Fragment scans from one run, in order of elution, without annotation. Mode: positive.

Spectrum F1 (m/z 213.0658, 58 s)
121.0639 / 100, 149.0593 / 27, 93.0699 / 27, 91.0555 / 19, 81.0675 / 16, 103.0622 / 11, 77.0366 / 10, 105.0677 / 9, 78.0440 / 7, 81.0343 / 7, 79.0517 / 7, 177.0504 / 6, 131.0485 / 6, 116.0751 / 5, 119.0434 / 5, 87.0610 / 5, 155.0721 / 5, 71.0090 / 4, 105.0422 / 4, 111.0442 / 4, 99.0629 / 4, 195.1185 / 4

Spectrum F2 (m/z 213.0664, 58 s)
121.0651 / 100, 91.0541 / 55, 93.0710 / 40, 77.0383 / 33, 81.0697 / 30, 149.0560 / 30, 105.0700 / 20, 103.0538 / 18, 79.0559 / 15, 107.0473 / 14, 159.0521 / 11, 81.0331 / 10, 111.0441 / 9, 122.0697 / 7, 109.0619 / 6, 133.0629 / 6, 131.0502 / 6, 53.0339 / 6, 119.0620 / 5, 84.0433 / 5

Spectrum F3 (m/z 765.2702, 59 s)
151.0749 / 100, 169.0875 / 49, 195.0661 / 40, 313.1281 / 39, 133.0667 / 34, 213.0743 / 28, 152.0826 / 12, 229.1142 / 8, 134.0687 / 7, 105.0674 / 7, 170.1224 / 6, 149.0534 / 5, 295.1107 / 5, 191.1105 / 5, 121.0633 / 4

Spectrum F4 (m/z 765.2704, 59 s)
151.0760 / 100, 133.0653 / 54, 313.1261 / 31, 169.0897 / 22, 195.0634 / 19, 213.0761 / 19, 152.0811 / 9, 229.1056 / 9, 123.0793 / 9, 331.1343 / 7, 314.1330 / 6, 177.0609 / 6, 507.1838 / 5, 295.1079 / 5, 339.1133 / 5, 149.0546 / 4, 134.0657 / 4

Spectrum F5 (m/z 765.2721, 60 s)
151.0741 / 100, 133.0644 / 46, 169.0852 / 29, 313.1299 / 20, 195.0627 / 19, 213.0746 / 18, 123.0775 / 8, 152.0807 / 7, 331.1364 / 6, 314.1546 / 5, 229.1064 / 5, 295.1046 / 5, 227.1225 / 5, 105.0688 / 5, 214.0828 / 5, 134.0664 / 4

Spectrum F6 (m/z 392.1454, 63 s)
149.0588 / 100, 177.0544 / 67, 195.0660 / 60, 167.0697 / 17, 121.0656 / 14, 150.0622 / 13, 179.0708 / 11, 178.0617 / 10, 197.0779 / 8, 196.0686 / 7, 85.0309 / 6, 151.0588 / 6, 86.0385 / 6, 91.0543 / 5, 380.0128 / 5, 213.1022 / 5, 153.0121 / 5, 282.2966 / 5, 311.0436 / 4

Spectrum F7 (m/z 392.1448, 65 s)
149.0612 / 100, 195.0666 / 63, 177.0555 / 63, 121.0668 / 19, 167.0725 / 18, 150.0631 / 10, 159.0402 / 10, 178.0621 / 10, 105.0713 / 8, 196.0728 / 7, 85.0262 / 5, 213.0727 / 5, 179.0703 / 5, 123.0997 / 4, 160.0460 / 4

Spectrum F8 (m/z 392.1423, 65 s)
149.0587 / 100, 177.0530 / 61, 195.0677 / 54, 167.0707 / 21, 121.0646 / 15, 85.0271 / 11, 196.0702 / 11, 213.1015 / 8, 150.0688 / 6, 178.0545 / 6, 213.0697 / 6, 93.0654 / 6, 97.0294 / 5, 197.0784 / 5, 159.0425 / 5, 161.0783 / 4, 179.0777 / 4, 81.0647 / 4

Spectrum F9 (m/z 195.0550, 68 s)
121.0653 / 100, 91.0543 / 59, 93.0688 / 39, 149.0594 / 35, 77.0381 / 35, 103.0557 / 31, 79.0533 / 16, 81.0699 / 15, 81.0322 / 8, 105.0442 / 6, 95.0505 / 6, 134.0363 / 6, 105.0701 / 5, 65.0381 / 5, 109.0669 / 5, 92.0582 / 5, 82.0338 / 4

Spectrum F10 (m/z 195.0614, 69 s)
121.0643 / 100, 77.0377 / 52, 91.0542 / 39, 93.0706 / 34, 149.0604 / 22, 103.0553 / 22, 122.0673 / 14, 81.0687 / 12, 105.0440 / 10, 81.0313 / 10, 105.0659 / 7, 79.0509 / 7, 107.0476 / 6, 92.0570 / 4

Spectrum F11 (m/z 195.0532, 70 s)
121.0647 / 100, 91.0547 / 51, 93.0698 / 47, 77.0384 / 40, 149.0589 / 27, 103.0541 / 24, 122.0677 / 11, 79.0541 / 9, 81.0694 / 8, 105.0445 / 8, 95.0492 / 6, 81.0343 / 5, 78.0432 / 5, 94.0711 / 4

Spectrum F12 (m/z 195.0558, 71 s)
121.0644 / 100, 91.0550 / 48, 77.0385 / 32, 93.0716 / 31, 103.0556 / 27, 149.0587 / 20, 79.0524 / 16, 81.0702 / 9, 131.0495 / 9, 81.0319 / 6, 122.0679 / 6, 95.0486 / 6, 105.0692 / 4

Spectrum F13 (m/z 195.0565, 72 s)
121.0652 / 100, 77.0380 / 55, 91.0539 / 51, 93.0700 / 46, 103.0550 / 29, 149.0583 / 24, 81.0693 / 15, 81.0342 / 11, 122.0667 / 10, 79.0545 / 9, 105.0690 / 8, 105.0427 / 7, 131.0489 / 6, 94.0704 / 4, 78.0426 / 4

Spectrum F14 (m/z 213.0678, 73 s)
121.0653 / 100, 149.0589 / 41, 91.0537 / 39, 93.0707 / 22, 77.0369 / 19, 131.0462 / 11, 81.0335 / 10, 79.0537 / 9, 78.0417 / 8, 103.0573 / 7, 122.0652 / 5, 81.0708 / 5, 109.0634 / 5

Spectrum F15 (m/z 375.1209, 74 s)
149.0601 / 100, 177.0530 / 56, 195.0663 / 29, 121.0649 / 24, 150.0677 / 11, 167.0710 / 9, 85.0323 / 6, 122.0683 / 5, 178.0534 / 5, 196.0657 / 5

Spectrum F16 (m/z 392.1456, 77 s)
149.0596 / 100, 177.0552 / 77, 195.0652 / 75, 167.0677 / 23, 121.0643 / 22, 150.0631 / 16, 196.0650 / 8, 178.0591 / 7, 105.0726 / 4

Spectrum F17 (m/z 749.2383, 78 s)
195.0648 / 100, 213.0753 / 79, 177.0545 / 10, 196.0676 / 10, 214.0785 / 8, 149.0593 / 7, 167.0691 / 6

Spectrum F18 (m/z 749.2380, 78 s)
195.0654 / 100, 213.0758 / 82, 177.0545 / 10, 196.0684 / 10, 214.0799 / 7, 149.0600 / 7, 167.0697 / 6

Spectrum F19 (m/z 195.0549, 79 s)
121.0639 / 100, 91.0549 / 50, 77.0384 / 37, 93.0694 / 32, 103.0530 / 20, 149.0598 / 17, 105.0447 / 9, 122.0676 / 9, 81.0694 / 9, 79.0523 / 7, 81.0329 / 7, 131.0496 / 5, 95.0490 / 5, 105.0694 / 4

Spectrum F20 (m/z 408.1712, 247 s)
151.0747 / 100, 123.0780 / 32, 105.0680 / 14, 133.0641 / 14, 152.0782 / 10, 339.1024 / 7, 107.0999 / 6, 175.1123 / 6, 85.0259 / 6, 91.0526 / 5, 151.1428 / 5, 137.0608 / 5, 124.0881 / 5

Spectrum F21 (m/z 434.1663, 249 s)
177.0542 / 100, 179.0696 / 38, 195.0687 / 26, 149.0589 / 25, 197.0775 / 12, 151.0760 / 10, 159.0457 / 10, 178.0570 / 9, 237.0812 / 9, 167.0714 / 7, 121.0656 / 6, 179.1362 / 4, 180.0908 / 4

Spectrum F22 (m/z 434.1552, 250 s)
177.0547 / 100, 179.0702 / 49, 195.0639 / 33, 149.0618 / 24, 197.0798 / 24, 159.0438 / 13, 178.0565 / 13, 237.0750 / 10, 150.0620 / 6, 151.0801 / 6, 85.0291 / 6, 161.0562 / 6, 180.0760 / 4, 135.0817 / 4

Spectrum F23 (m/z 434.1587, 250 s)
177.0558 / 100, 179.0700 / 43, 149.0606 / 28, 197.0800 / 22, 195.0646 / 18, 178.0576 / 17, 159.0458 / 14, 237.0682 / 13, 151.0740 / 7, 145.0502 / 7, 196.0563 / 6, 167.0738 / 5, 85.0277 / 5, 149.1130 / 4

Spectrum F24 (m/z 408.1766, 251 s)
151.0761 / 100, 123.0800 / 25, 105.0705 / 20, 133.0656 / 11, 152.0819 / 10, 124.0782 / 5, 169.0874 / 4

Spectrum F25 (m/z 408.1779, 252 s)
151.0745 / 100, 123.0798 / 23, 105.0708 / 16, 152.0835 / 8, 169.0867 / 7, 153.0769 / 4, 95.0855 / 4, 133.0669 / 4

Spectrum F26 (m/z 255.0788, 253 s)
121.0647 / 100, 149.0588 / 72, 93.0692 / 23, 177.0485 / 17, 122.0673 / 17, 91.0550 / 11, 81.0713 / 11, 150.0641 / 8, 107.0556 / 7, 105.0715 / 6, 77.0383 / 5, 79.0581 / 5, 159.0399 / 4, 151.0736 / 4

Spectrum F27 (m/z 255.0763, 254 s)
121.0634 / 100, 149.0587 / 69, 93.0705 / 23, 177.0532 / 18, 81.0699 / 16, 159.0404 / 10, 91.0542 / 9, 150.0669 / 9, 103.0516 / 8, 77.0374 / 8, 107.0411 / 8, 79.0541 / 8, 167.0686 / 6, 71.0092 / 5

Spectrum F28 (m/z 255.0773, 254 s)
121.0641 / 100, 149.0595 / 83, 93.0690 / 23, 177.0564 / 17, 81.0696 / 16, 103.0523 / 12, 91.0530 / 11, 122.0686 / 10, 131.0484 / 9, 150.0691 / 7, 79.0525 / 7, 133.0621 / 6, 107.0478 / 6, 159.0394 / 5, 161.0533 / 5, 179.0645 / 5, 105.0675 / 5, 178.0708 / 5, 94.0727 / 4

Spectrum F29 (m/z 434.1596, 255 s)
177.0550 / 100, 149.0596 / 26, 195.0647 / 20, 179.0693 / 19, 237.0771 / 12, 178.0581 / 11, 197.0823 / 8, 159.0442 / 7, 151.0777 / 5, 167.0744 / 5, 121.0628 / 4

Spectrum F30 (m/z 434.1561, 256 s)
177.0549 / 100, 149.0584 / 26, 195.0654 / 19, 179.0710 / 15, 178.0584 / 12, 237.0762 / 11, 121.0646 / 9, 159.0454 / 7, 151.0758 / 7, 167.0677 / 7, 85.0274 / 5, 197.0853 / 4

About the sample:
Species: Eremophila hughesii
MS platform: micrOTOF-Q II
Sample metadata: phylogenetic clade: h12; material: leaf extract; setting: eremean
Title: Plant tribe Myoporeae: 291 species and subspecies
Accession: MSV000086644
